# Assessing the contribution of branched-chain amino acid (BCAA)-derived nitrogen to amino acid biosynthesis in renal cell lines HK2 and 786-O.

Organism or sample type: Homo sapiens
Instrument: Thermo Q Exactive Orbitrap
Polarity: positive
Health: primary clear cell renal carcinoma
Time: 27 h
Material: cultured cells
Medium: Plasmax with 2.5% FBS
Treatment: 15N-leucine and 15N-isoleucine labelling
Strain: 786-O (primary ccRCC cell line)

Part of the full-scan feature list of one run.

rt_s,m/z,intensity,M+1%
768,230.186,9.2e5,-
768,706.081,9.1e5,-
768,278.099,8.1e5,-
768,706.793,7.9e5,43
768,121.104,6.8e5,-
768,707.507,6.4e5,-
768,169.133,6.3e5,-
768,185.152,4.2e5,-
768,158.105,3.5e5,-
768,222.169,3.1e5,-
768,251.175,2.8e5,-
768,203.162,2.6e5,-
769,140.120,3.1e6,-
769,98.084,1.1e6,-
769,201.172,9.6e5,-
769,707.364,8.8e5,-
769,125.107,8.6e5,-
769,706.366,5.3e5,-
769,243.140,5.0e5,-
769,705.793,4.5e5,-
771,187.107,1.2e6,-
771,618.445,9.2e5,-
771,706.508,8.8e5,-
771,153.131,4.1e5,-
771,159.112,3.6e5,-
771,111.091,3.0e5,-
771,619.570,2.7e5,-
772,139.139,9.9e5,-
772,176.147,4.0e5,-
772,90.091,3.8e5,-
772,382.865,3.3e5,-
773,129.612,3.1e6,-
773,139.118,1.9e6,-
773,216.207,1.7e6,17
773,83.060,1.6e6,-
773,267.062,6.3e5,-
773,91.586,5.6e5,-
773,185.164,3.9e5,-
774,110.604,2.1e6,-
774,212.139,1.5e6,15
